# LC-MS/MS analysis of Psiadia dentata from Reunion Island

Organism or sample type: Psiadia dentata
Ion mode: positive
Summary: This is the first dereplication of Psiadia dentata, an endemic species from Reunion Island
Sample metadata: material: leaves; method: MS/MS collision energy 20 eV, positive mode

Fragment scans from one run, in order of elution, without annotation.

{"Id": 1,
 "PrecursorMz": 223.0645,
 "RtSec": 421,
 "moz": [93.070,105.071,107.086,119.085,123.081,133.101,138.992,147.116,157.069,162.032,163.037,163.111,170.078,190.026,191.028,207.028,208.036,209.039],
 "h": [11,11,15,15,11,9,10,12,12,28,11,11,10,100,13,9,78,10]}

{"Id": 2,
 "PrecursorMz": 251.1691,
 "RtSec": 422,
 "moz": [56.965,59.049,85.065,95.085,107.086,121.101,145.101,173.096,175.112,189.086,191.106,191.143,193.123,198.090,206.088,233.154,234.052,249.075],
 "h": [29,13,100,14,13,25,14,13,20,22,16,18,18,18,15,49,13,24]}

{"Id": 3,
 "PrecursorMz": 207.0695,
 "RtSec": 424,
 "moz": [56.965,107.049,121.065,136.052,148.052,151.075,152.079,163.039,163.074,164.044,176.083,178.026,179.070,180.074,191.034,192.042,193.046,194.021],
 "h": [5,4,7,13,18,100,12,27,9,5,8,7,49,6,54,48,7,7]}

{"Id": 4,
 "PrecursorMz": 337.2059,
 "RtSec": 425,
 "moz": [95.085,105.070,109.101,119.086,121.101,123.081,171.065,207.065,213.165,227.143,255.174,259.169,273.185,283.169,301.181,319.189,320.193,335.183],
 "h": [17,16,14,15,15,58,16,55,22,22,23,27,17,32,58,100,18,14]}

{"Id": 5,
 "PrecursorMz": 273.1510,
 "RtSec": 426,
 "moz": [56.965,107.046,121.101,183.086,189.087,192.090,197.083,198.091,206.088,207.096,209.045,211.081,215.105,220.085,229.091,249.101,253.054,255.136],
 "h": [12,17,14,15,38,12,13,26,20,16,13,16,100,25,22,13,13,13]}

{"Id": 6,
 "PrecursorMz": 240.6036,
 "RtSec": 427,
 "moz": [81.070,93.070,95.085,99.045,105.070,109.101,119.087,121.102,123.081,131.085,133.101,137.096,147.116,149.096,161.096,163.113,177.085,207.065],
 "h": [93,87,91,100,62,89,100,89,74,61,79,73,76,95,93,83,85,79]}

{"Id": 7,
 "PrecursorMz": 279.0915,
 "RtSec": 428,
 "moz": [107.086,121.103,133.101,145.101,159.117,194.022,195.029,201.164,207.065,209.044,210.047,219.175,253.055,260.201,261.077,277.141,277.177,279.089],
 "h": [8,7,7,11,12,9,28,35,13,100,14,17,7,9,10,14,50,26]}

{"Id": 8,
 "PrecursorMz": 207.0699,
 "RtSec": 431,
 "moz": [56.965,84.960,97.991,121.065,134.012,134.073,138.992,145.102,149.059,149.096,151.075,163.039,163.070,176.084,179.070,191.033,192.041,194.021],
 "h": [22,6,8,5,6,11,7,5,6,5,27,8,8,18,11,11,10,100]}

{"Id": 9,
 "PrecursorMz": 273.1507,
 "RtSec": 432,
 "moz": [56.965,95.086,98.975,121.101,123.116,168.081,177.086,189.086,190.075,191.083,198.091,200.088,209.045,211.081,215.105,220.086,221.093,230.099],
 "h": [54,64,95,59,48,81,51,100,72,79,83,62,70,59,85,73,87,59]}

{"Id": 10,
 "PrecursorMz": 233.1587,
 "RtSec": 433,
 "moz": [81.070,95.085,98.975,105.070,107.085,119.086,121.101,131.086,133.102,145.101,147.117,157.101,159.117,173.133,175.112,175.148,191.143,215.143],
 "h": [60,68,100,74,75,68,67,62,79,83,76,65,98,86,96,68,70,67]}

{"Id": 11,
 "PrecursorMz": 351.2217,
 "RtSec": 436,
 "moz": [95.086,111.081,133.101,149.133,239.128,257.154,275.164,285.185,293.175,294.178,297.185,303.195,315.195,321.206,322.209,333.206,334.210,351.217],
 "h": [15,43,13,13,15,24,21,25,75,13,24,32,36,99,19,100,21,46]}

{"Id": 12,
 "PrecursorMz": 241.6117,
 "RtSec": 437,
 "moz": [56.965,81.070,93.070,95.086,98.975,105.069,107.085,109.101,119.085,121.101,123.080,133.101,135.117,137.059,145.101,161.134,182.096,204.091],
 "h": [64,35,44,64,44,36,44,47,51,53,100,54,39,36,36,38,65,55]}
